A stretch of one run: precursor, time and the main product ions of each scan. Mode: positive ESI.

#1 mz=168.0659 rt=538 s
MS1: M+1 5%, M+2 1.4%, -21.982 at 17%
168.0676 100
124.0397 14
58.0660 8
59.0738 7
96.0451 3
80.0503 2
138.0552 2
150.0553 1
78.0346 1
122.0607 1

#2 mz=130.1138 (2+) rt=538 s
84.0815 100

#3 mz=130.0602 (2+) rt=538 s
84.0815 100

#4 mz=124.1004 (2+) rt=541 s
77.0920 100
59.0685 15

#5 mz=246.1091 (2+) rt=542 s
246.1088 100
186.0877 10
132.0769 9
90.0556 7
71.0612 3
140.0820 3
70.0659 3
71.0694 2
229.1378 2
87.0560 1
184.0725 1
152.0819 1
228.0989 1
126.0665 1
127.0745 1

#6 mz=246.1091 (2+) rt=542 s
246.1088 100
186.0876 10
132.0771 8
90.0556 7
71.0613 3
140.0817 3
70.0659 2
229.1374 2
87.0560 2
71.0692 1
228.0978 1
152.0826 1
184.0717 1
187.1161 1
176.1231 1
126.0666 1

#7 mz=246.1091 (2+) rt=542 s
246.1088 100
186.0878 10
132.0770 8
90.0557 6
140.0820 3
71.0611 3
70.0659 2
87.0562 2
71.0693 2
229.1382 2
152.0826 1
184.0720 1
127.0746 1
198.0881 1
228.0985 1
84.0816 1

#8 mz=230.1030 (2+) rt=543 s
230.1022 100
122.0604 27
212.0916 22
166.0865 18
182.0814 18
138.0549 6
194.0809 4
109.0527 3
153.0783 3
110.0599 2
150.0550 2
184.0956 1

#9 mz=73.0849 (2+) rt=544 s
56.0585 100
73.0849 71
58.0615 19
55.0552 8
57.0582 6
54.0429 4

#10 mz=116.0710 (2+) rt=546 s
70.0660 100
116.0710 29

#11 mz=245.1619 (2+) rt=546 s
245.1618 100
70.0660 38
228.1346 13
175.1192 11
186.1127 10
158.0930 8
185.1284 5
116.0710 4
115.0871 4
71.0500 4
72.0816 4
84.0816 4
112.0873 4
199.1438 3
60.0565 3
113.0713 2
58.0660 2

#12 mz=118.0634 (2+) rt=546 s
72.0816 100
55.0552 13

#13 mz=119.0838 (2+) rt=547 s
73.0849 100
72.0816 27
56.0585 17
55.0551 6

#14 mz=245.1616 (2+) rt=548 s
245.1617 100
70.0659 36
228.1346 13
186.1124 9
175.1190 7
158.0924 7
112.0871 5
71.0499 5
84.0816 4
199.1439 4
185.1287 4
116.0712 4
60.0817 3
60.0567 3
115.0871 3
113.0718 2
58.0662 2
72.0817 2

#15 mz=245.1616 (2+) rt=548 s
245.1617 100
70.0659 42
228.1346 13
175.1193 10
186.1134 9
158.0929 8
185.1286 5
115.0867 5
84.0815 5
71.0499 5
116.0712 4
58.0660 3
72.0817 3
112.0874 3
60.0566 3
113.0715 3
60.0818 3
199.1439 2

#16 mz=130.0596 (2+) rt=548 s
84.0815 100

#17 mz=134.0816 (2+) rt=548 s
88.0764 100
116.0709 74
134.0813 70
98.0607 29
74.0609 26
72.0815 17
58.0660 8
70.0657 5

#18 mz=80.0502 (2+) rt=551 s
80.0502 100
53.0395 2

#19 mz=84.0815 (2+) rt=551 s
84.0815 100
56.0504 15
55.0551 2
67.0550 1

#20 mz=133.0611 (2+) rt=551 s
90.0555 100
115.0505 92
87.1004 47
73.0409 25
72.0819 23
72.0458 23
87.2057 8
153.5565 8
79.8514 7
79.8270 6
79.7919 6
58.9332 6
86.0974 6
100.3764 6
87.1934 6
87.0270 6
83.4551 6
107.8718 6

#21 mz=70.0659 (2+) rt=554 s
70.0660 100
68.0503 2

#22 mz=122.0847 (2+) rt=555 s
75.0764 100
122.0848 30

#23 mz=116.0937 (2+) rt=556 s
70.0660 100

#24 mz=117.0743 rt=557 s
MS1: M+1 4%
71.0693 100
117.0746 35
70.0660 27

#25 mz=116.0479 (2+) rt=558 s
70.0660 100

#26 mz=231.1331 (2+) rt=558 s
116.0710 100
70.0659 53
84.0816 6

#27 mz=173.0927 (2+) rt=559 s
116.0710 100
173.0923 65
70.0660 43
86.0971 19
127.0869 11
132.1021 8
127.0504 6

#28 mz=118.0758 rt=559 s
72.0816 100
55.0551 14
70.0660 5

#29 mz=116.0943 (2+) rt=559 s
70.0660 100

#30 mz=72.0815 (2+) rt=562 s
72.0816 100
55.0552 88
57.0582 27
56.0504 5
53.0395 4

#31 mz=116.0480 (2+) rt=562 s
70.0660 100

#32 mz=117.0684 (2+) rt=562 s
71.0693 100
70.0660 27

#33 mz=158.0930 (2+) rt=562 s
158.0927 100
70.0659 35
112.0873 23
117.0745 12
71.0692 7
116.0710 5
141.0660 2
85.0768 2
71.0499 2

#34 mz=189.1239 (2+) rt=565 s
126.0916 100
84.0815 83
189.1237 28
143.1180 10

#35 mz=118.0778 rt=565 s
72.0816 100
70.0660 21
55.0552 15
118.0758 7

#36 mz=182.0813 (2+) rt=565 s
136.0759 100
165.0548 69
91.0549 41
123.0444 27
119.0495 20
147.0441 17
95.0497 16
182.0808 9
109.0764 5

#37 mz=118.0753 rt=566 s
72.0816 100
70.0660 24
55.0551 13
118.0758 8

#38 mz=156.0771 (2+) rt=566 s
110.0718 100
156.0772 57
68.0503 7

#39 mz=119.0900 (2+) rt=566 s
73.0849 100
72.0815 29
71.0692 24
91.0548 20
56.0584 18
55.0551 6
70.0658 6

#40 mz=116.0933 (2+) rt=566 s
70.0660 100

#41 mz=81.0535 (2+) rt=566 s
81.0535 100
54.0428 1

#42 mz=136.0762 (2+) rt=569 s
91.0549 100
136.0759 71
119.0495 39
107.0496 10
65.0395 4

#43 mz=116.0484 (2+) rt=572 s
70.0660 100

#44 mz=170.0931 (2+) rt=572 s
170.0927 100
96.0688 40
109.0764 24
126.1030 15
95.0610 14
97.0767 8
68.0503 3
83.0612 3
125.0712 2

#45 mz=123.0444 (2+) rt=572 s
95.0498 100
123.0445 49
105.0455 9
53.0395 9
77.0394 4

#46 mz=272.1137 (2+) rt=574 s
272.1130 100
254.1023 11
224.0920 10
87.0448 10
122.0603 10
168.0654 6
208.0972 4
109.0527 4
138.0550 3
186.0763 3
110.0606 2
236.0926 2
150.0556 2
108.0449 1
94.0660 1

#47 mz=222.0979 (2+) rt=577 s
204.0869 100
186.0762 68
158.0813 22
176.0917 13
138.0551 13
87.0322 12
168.0653 9
140.0707 8
144.0657 6
56.0502 6
86.0609 5
85.0294 5
90.0559 5
126.0556 5
122.0607 4
131.0584 4

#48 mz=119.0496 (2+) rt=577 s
91.0549 100
73.0849 66
119.0495 50
72.0815 18
65.0393 14
71.0694 11
56.0586 9

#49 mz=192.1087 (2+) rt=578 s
145.0997 100
174.0853 65
98.0783 45
130.0677 27
127.0761 22
101.0699 19
192.1071 14
156.0750 13
146.0813 13
148.0604 4

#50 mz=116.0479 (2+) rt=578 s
70.0660 100

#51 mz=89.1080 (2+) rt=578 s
72.0816 100

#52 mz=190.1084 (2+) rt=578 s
60.0816 100
85.0655 83
144.1385 64
67.0551 57
57.0708 24
71.0499 11
58.0663 8

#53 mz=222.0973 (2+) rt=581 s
204.0869 100
186.0762 71
158.0813 25
138.0551 16
176.0916 14
87.0322 11
144.0657 10
168.0656 10
140.0709 9
86.0608 7
96.0447 6
222.0953 6
126.0554 6
98.0606 5
56.0504 5
90.0555 5
131.0584 5
122.0606 4

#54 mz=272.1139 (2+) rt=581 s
272.1130 100
254.1028 9
87.0449 8
122.0605 8
224.0923 8
108.0451 5
168.0655 4
208.0962 3
138.0552 3
109.0525 3
110.0602 3
93.0556 2
186.0765 2
150.0557 2
236.0917 2
182.0816 1
126.0550 1
85.0293 1

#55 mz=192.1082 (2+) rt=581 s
145.0998 100
174.0855 70
98.0783 48
130.0678 26
127.0764 23
101.0698 22
156.0745 18
146.0811 18
192.1076 17
60.0817 15
99.0450 7
85.0656 6
67.0550 6
148.0612 4
144.1387 4

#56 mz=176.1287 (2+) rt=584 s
176.1282 100
130.1229 28
158.0813 12
85.0656 8
130.0865 7
67.0551 7
112.0761 7
87.0449 4
116.0709 4
84.0813 3
57.0708 3

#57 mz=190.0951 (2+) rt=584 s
60.0817 100
85.0655 84
67.0551 64
144.1385 55
57.0708 25
71.0499 12
58.0663 8
57.0345 7
95.0498 6

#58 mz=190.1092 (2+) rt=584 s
60.0817 100
85.0655 79
144.1384 68
67.0550 59
57.0708 22
71.0499 12
57.0344 7

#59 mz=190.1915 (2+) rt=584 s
85.0655 100
60.0817 98
144.1384 93
67.0551 53
57.0709 19

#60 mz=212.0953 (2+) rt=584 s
212.0951 100
58.0660 5
72.0815 5
123.0113 3
90.0918 3
88.0764 2
126.0552 1
59.0501 1
168.0692 1
70.0659 1
87.0449 1

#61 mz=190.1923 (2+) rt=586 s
60.0816 100
85.0654 80
144.1383 58
67.0551 52
57.0707 24
71.0501 9
58.0663 8

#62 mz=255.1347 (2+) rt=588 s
255.1338 100
210.1127 22
126.0553 19
84.0815 8
192.1020 6
164.0704 5
67.0549 2
124.0395 2
152.0704 1
130.0866 1

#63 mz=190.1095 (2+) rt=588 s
60.0817 100
85.0655 79
144.1384 59
67.0551 56
57.0708 23
71.0499 11
58.0663 9
95.0497 8
57.0343 7

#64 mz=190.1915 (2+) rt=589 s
60.0816 100
85.0655 82
67.0550 60
144.1384 59
57.0709 22
71.0499 12
95.0496 7
57.0344 7
58.0663 6

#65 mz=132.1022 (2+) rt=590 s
86.0971 100
132.1021 5
69.0707 5

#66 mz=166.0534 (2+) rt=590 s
74.0244 100
56.0504 32
166.0532 29
120.0811 28
75.0270 25
149.0268 19
102.0554 16
103.0547 5

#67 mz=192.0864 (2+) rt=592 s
146.0813 100
192.0866 35
60.0816 32
100.0762 30
99.0446 30
145.0996 27
67.0550 18
85.0655 17
102.0554 15
174.0851 14
98.0785 14
148.0609 13
76.0401 12
56.0504 11
69.0343 10
174.0761 9
146.1440 9
82.0657 8

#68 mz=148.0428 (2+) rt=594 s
148.0427 100
74.0067 84
120.0117 60
102.0013 17
88.0221 8
89.0486 7

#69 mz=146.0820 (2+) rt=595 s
87.0448 100
60.0817 53

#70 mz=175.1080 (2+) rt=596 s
112.0761 100
70.0659 99
129.0744 55
175.1071 28
83.0691 15
116.0710 13
129.1025 12
128.0709 9
82.0658 8
158.0813 7
56.0584 6
55.0551 5

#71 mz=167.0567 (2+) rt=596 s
74.0244 100
75.0276 67
167.0569 37
150.0300 26
57.0537 26
56.0504 23
76.0305 20
103.0588 18
139.0758 7
102.0554 6

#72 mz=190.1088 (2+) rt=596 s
60.0817 100
85.0655 79
144.1384 59
67.0551 51
57.0707 20
58.0663 9
71.0501 9

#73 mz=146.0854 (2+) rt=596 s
87.0447 100
60.0816 49

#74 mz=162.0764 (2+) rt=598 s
60.0816 100
116.0710 94
103.0395 92
98.0606 86
102.0554 64
162.0779 58
85.0291 50
102.0920 38
56.0504 36
144.0657 35
70.0659 16
57.0344 13
74.0608 12
58.0660 10
59.0739 7

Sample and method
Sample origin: Homo sapiens
Mass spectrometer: Thermo Q Exactive HF hybrid Orbitrap
Preparation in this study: Stool polar metabolite extraction at 10 mg/mL; HILIC (SeQuant ZIC-pHILIC) LC-MS/MS on Thermo Q Exactive HF with data-dependent acquisition.
Material: feces
Clinical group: not peanut allergic (tolerant)
This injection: allergic infant: Tolerant 8 yrs; chromatography: HILIC; SeQuant ZIC-pHILIC (150 x 2.1 mm,5um)
Title: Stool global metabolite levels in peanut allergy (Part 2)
